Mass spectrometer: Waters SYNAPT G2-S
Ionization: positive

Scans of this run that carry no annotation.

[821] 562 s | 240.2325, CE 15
strong (>30%): 110.0717 117.0734 125.0706 140.0201 140.0708 152.0928 157.1045 162.1252 165.0452 166.0653 195.0767 208.0307 224.1396 240.2353

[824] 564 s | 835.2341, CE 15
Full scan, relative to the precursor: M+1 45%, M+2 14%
strong (>30%): 221.0860 281.0493 283.0467 355.0680 356.0688 357.0693
medium (5-30%): 148.0656 207.0343 222.0852 223.0843 267.9976 282.0522 341.0204 342.0204

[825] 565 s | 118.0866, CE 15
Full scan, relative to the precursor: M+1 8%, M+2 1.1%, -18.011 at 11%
strong (>30%): 102.0567 105.3798 118.0873

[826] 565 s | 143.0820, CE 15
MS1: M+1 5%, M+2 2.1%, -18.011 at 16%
strong (>30%): 103.9566 113.9105 129.0685 139.4259 139.5480

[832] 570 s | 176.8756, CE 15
strong (>30%): 106.0473 108.8629 132.0835 135.0918 135.1013 151.0541 151.1249 170.1234

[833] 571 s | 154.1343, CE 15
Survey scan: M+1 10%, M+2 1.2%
strong (>30%): 150.8138 154.1368

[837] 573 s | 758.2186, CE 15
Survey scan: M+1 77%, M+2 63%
strong (>30%): 281.0510 341.0167
medium (5-30%): 147.0663 207.0311 221.0856 266.9974 282.0498 283.0490 326.9624 342.0174 343.0123 415.0336 503.1049 758.2209

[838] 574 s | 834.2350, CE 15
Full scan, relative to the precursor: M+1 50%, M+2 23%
strong (>30%): 147.0655 221.0849 281.0508 282.0510 341.0195 355.0696 356.0718 357.0663
medium (5-30%): 207.0340 222.0846 266.9984 343.0122 356.0640 357.0719

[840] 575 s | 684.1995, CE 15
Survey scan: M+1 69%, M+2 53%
strong (>30%): 147.0660 207.0330 221.0841 266.9995 341.0180 342.0175 355.0676 429.0859
medium (5-30%): 149.0454 225.0435 281.0525 324.9858 343.0168 430.0883

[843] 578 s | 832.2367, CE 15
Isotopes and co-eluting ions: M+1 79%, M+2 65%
strong (>30%): 221.0834 281.0504 341.0161 355.0680 356.0699
medium (5-30%): 147.0660 207.0330 266.9964 267.0017 282.0523 355.0765 357.0652 415.0383 832.2407

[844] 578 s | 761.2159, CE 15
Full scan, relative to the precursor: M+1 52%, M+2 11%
strong (>30%): 207.0316 223.0817 281.0517 282.0514 283.0484 343.0150
medium (5-30%): 147.0655 209.0335 221.0856 222.0869 266.9977 342.0197 357.0679 505.1068

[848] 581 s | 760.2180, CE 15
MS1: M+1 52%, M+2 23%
strong (>30%): 147.0659 221.0849 281.0506 282.0489 283.0463 342.0182
medium (5-30%): 207.0308 222.0851 341.0160 343.0163 355.0674 356.0714 431.0845 760.2173

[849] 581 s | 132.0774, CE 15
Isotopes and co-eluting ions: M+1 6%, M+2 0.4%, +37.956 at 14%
strong (>30%): 113.6552 114.0692

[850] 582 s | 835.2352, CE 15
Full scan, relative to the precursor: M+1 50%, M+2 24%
strong (>30%): 221.0852 266.9984 281.0522 282.0488 341.0151 342.0218 355.0703 356.0710 357.0663 358.0693
medium (5-30%): 149.0455 222.0864 268.0011 326.9674

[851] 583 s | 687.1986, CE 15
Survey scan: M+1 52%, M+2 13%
strong (>30%): 221.0831 222.0829 342.0210 343.0150 431.0816 432.0862
medium (5-30%): 207.0336 223.0841 267.9981 268.9926 283.0461 341.0150 344.0140 430.0864

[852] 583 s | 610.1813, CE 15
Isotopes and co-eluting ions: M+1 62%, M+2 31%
strong (>30%): 221.0877 223.0821 266.9997 281.0492 355.0679 356.0684
medium (5-30%): 147.0686 207.0332 221.0823 222.0845 238.1165 281.0580 357.0690 401.9865

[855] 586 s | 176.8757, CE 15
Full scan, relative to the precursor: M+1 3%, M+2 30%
strong (>30%): 109.0750 120.9808 131.0828 145.0878 149.0206 150.0494 162.0934 165.1378 166.1476

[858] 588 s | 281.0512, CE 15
strong (>30%): 143.0373 144.0497 146.0594 162.1096 178.9677 221.2051 223.1772 238.1642 248.9772 248.9877 249.9908 250.9708 265.0188 281.0505

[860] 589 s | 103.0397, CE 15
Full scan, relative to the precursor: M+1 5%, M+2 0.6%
strong (>30%): 101.0605

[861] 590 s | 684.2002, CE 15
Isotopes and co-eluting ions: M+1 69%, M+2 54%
strong (>30%): 221.0842 341.0165 429.0860
medium (5-30%): 147.0660 207.0339 266.9988 281.0504 342.0161 343.0131 355.0680 356.0685 400.9902 430.0890 684.1962

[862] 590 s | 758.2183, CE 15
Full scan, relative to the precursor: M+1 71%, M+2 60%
strong (>30%): 281.0503 341.0161
medium (5-30%): 147.0659 207.0327 221.0819 266.9990 282.0512 283.0455 326.9644 342.0170 355.0660 415.0343 429.0852 503.1066

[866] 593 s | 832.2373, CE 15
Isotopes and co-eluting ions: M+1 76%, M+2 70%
strong (>30%): 221.0841 281.0513 355.0699
medium (5-30%): 147.0654 207.0330 222.0845 266.9991 341.0154 356.0644 356.0746 357.0686 415.0341 503.1050 832.2359

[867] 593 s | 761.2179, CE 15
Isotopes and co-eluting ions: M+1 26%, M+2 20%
strong (>30%): 147.0654 207.0316 281.0493 282.0545 283.0480 341.0149 343.0198
medium (5-30%): 222.0854 284.0496 324.9848 328.9578 342.0170 417.0344 761.2253

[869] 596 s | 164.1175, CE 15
strong (>30%): 102.0901 103.0386 103.0937 121.0654 121.0885 123.0837 123.0925 125.0872 137.0728 164.1146 164.1199

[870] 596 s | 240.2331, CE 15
strong (>30%): 115.0567 120.9809 124.0822 131.0844 150.0547 167.1129 179.0909 191.0013 192.9833 196.0969 197.1162 203.0478
medium (5-30%): 200.1017 202.1629

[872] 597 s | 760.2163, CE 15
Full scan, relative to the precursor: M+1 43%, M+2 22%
strong (>30%): 147.0668 221.0832 281.0512 282.0496 283.0483 341.0167 342.0176
medium (5-30%): 266.9996 267.9993 282.0565 326.9669 343.0178 416.0361 431.0841

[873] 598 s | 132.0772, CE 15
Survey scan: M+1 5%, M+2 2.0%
strong (>30%): 117.0836 121.8162

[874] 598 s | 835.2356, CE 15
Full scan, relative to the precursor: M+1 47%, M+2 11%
strong (>30%): 221.0842 266.9982 281.0508 282.0491 283.0465 355.0667 356.0700 357.0667
medium (5-30%): 147.0654 149.0451 268.9974 341.0213 343.0131 835.2383

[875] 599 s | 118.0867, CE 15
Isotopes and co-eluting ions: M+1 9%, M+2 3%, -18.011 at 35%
strong (>30%): 100.0804 118.0853 118.0890

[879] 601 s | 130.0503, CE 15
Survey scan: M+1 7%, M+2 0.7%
strong (>30%): 102.0564 107.0635 114.0678 123.0433 130.0512

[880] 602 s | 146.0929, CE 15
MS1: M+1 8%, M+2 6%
strong (>30%): 139.8858 140.0845
medium (5-30%): 119.0621 129.0450 146.0928

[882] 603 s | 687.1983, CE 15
strong (>30%): 221.0828 236.8438 341.0199 342.0155 343.0145 344.0130 356.0688 429.0866 431.0796 431.0926
medium (5-30%): 208.0317 222.0855 223.0825 355.0695

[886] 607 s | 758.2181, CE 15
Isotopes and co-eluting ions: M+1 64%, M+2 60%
strong (>30%): 281.0501 341.0181
medium (5-30%): 147.0662 207.0327 221.0847 266.9988 282.0497 326.9651 342.0182 355.0695 415.0351 429.0886 430.0880 503.1006

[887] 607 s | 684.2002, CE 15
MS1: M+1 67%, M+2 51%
strong (>30%): 221.0846 266.9973 341.0173 342.0192 355.0693 429.0877
medium (5-30%): 147.0657 149.0448 207.0338 281.0510 343.0140 357.0669 400.9821 430.0898

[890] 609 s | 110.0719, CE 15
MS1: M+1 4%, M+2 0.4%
strong (>30%): 100.8796 100.8920 100.9534 103.9909 104.9741 105.1323

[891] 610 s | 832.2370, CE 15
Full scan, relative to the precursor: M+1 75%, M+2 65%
strong (>30%): 221.0842 266.9991 281.0502 355.0702
medium (5-30%): 207.0329 222.0876 282.0532 341.0155 356.0692 357.0667 400.9839 415.0345 429.0897 832.2363

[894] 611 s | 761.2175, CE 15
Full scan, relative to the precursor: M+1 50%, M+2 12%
strong (>30%): 207.0341 221.0829 281.0495 282.0503 283.0474 284.0526 341.0165 342.0208 343.0158 417.0374
medium (5-30%): 268.9950 355.0725 430.0887 761.2285

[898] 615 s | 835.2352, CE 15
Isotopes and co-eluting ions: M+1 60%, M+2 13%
strong (>30%): 147.0663 207.0319 221.0842 222.0872 266.9985 281.0508 282.0505 283.0533 341.0173 342.0160 343.0151 355.0693 356.0700 357.0679

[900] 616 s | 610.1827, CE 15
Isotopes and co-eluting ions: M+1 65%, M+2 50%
strong (>30%): 221.0818 266.9988 281.0489 355.0693 356.0707 357.0644 400.9835
medium (5-30%): 219.7740 222.0836 267.9963 282.0525 326.9662 401.9867 610.1791

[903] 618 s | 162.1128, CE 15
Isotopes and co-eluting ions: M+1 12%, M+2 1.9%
strong (>30%): 103.0303 103.0373 103.0412 103.0951 105.0326 115.0547 119.0524 120.0813 121.9639 134.0625 148.0786 162.1090
medium (5-30%): 102.0908 106.0725

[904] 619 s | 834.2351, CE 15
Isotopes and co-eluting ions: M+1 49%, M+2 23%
strong (>30%): 221.0853 266.9990 281.0528 283.0493 355.0683 356.0696 357.0655
medium (5-30%): 207.0345 281.0459 282.0518 341.0187 415.0398 416.0310 834.2419

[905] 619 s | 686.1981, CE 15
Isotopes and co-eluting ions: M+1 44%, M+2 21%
strong (>30%): 207.0351 221.0864 222.0854 266.9965 341.0161 342.0130 343.0166 356.0679
medium (5-30%): 208.0326 281.0526 355.0698 357.0660 431.0841 431.0944

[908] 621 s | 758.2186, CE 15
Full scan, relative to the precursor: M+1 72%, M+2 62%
strong (>30%): 281.0510 341.0170
medium (5-30%): 147.0657 207.0320 221.0845 266.9984 282.0519 283.0464 326.9667 342.0175 355.0680 415.0321 503.1080 758.2149

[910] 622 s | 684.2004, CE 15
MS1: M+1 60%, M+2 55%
strong (>30%): 207.0326 221.0849 266.9988 341.0173 355.0688 429.0861
medium (5-30%): 147.0659 222.0835 281.0520 324.9859 342.0168 430.0877 431.0848 684.1996

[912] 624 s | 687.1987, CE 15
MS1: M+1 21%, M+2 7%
strong (>30%): 207.0334 221.0841 223.0856 268.9950 281.0474 282.0488 341.0169 342.0225 343.0154 344.0154 355.0719 357.0667 415.0419 431.0840

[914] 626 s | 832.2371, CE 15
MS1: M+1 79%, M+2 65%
strong (>30%): 221.0846 266.9991 281.0511 341.0157 355.0688 356.0703
medium (5-30%): 147.0656 207.0308 282.0515 326.9633 357.0658 400.9807 415.0369 832.2321

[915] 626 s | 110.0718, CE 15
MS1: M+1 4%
strong (>30%): 110.0715

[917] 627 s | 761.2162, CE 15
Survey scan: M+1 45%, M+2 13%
strong (>30%): 221.0864 281.0514 282.0507 283.0483 326.9644 341.0195 343.0169
medium (5-30%): 147.0651 267.0000 342.0144 356.0678 357.0684 506.1000 761.2206

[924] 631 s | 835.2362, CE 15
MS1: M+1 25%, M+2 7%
strong (>30%): 221.0849 222.0839 281.0480 355.0692 356.0683 357.0670
medium (5-30%): 207.0341 223.0805 282.0471 283.0502 341.0161 358.0648 430.0881 835.2391

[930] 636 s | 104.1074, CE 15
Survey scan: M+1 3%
strong (>30%): 104.1054

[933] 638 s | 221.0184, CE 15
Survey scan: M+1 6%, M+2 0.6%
strong (>30%): 138.9479 147.0395 149.1065 151.0863 161.0961 165.0698 167.1565 190.9985 191.0031 193.1286 206.1161 207.0309 209.0130 221.0214

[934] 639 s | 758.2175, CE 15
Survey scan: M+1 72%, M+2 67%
strong (>30%): 147.0659 221.0839 281.0506 282.0501 341.0168
medium (5-30%): 207.0319 266.9984 326.9660 342.0172 355.0692 415.0342 429.0903 503.1069 758.2136

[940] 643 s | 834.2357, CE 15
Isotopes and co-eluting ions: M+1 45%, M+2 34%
strong (>30%): 221.0851 266.9987 281.0515 282.0522 341.0182 355.0707 356.0689 357.0678
medium (5-30%): 147.0683 207.0323 326.9655 342.0181 343.0170 834.2332

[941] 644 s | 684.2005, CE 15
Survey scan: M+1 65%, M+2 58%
strong (>30%): 207.0317 221.0849 266.9990 341.0161 355.0689 429.0869
medium (5-30%): 147.0658 268.0012 281.0500 324.9860 342.0128 343.0161 400.9868 430.0862

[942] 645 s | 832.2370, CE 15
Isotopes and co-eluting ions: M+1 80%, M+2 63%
strong (>30%): 266.9985 281.0502 355.0693 356.0710
medium (5-30%): 147.0670 207.0322 221.0838 282.0543 341.0178 356.0773 357.0651 400.9830 430.0881 832.2252

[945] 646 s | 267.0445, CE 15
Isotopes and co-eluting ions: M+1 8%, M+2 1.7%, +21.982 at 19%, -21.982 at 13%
strong (>30%): 104.9894 108.0702 117.0715 120.9821 126.0524 136.0629 151.8512 161.1296 168.0916 191.0855 191.9998 206.1197 224.1187 252.9445

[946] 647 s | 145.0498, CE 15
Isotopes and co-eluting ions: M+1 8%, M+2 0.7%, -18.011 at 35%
strong (>30%): 113.0292 128.0623

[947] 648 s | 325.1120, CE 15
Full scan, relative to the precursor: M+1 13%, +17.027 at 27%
strong (>30%): 104.9927 138.0898 149.0908 152.0639 162.0775 175.1050 176.1072 184.1368 186.1640 206.1158 241.1319 245.0634 251.1001 268.9782

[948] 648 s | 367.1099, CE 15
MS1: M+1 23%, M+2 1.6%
strong (>30%): 241.1550 367.1094
medium (5-30%): 165.1066 165.9757 203.0546 209.0071 268.2642 306.0848 325.9854 326.9648 327.9654 349.1064 352.1818 352.1921

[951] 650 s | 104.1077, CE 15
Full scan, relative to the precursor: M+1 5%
strong (>30%): 104.1075
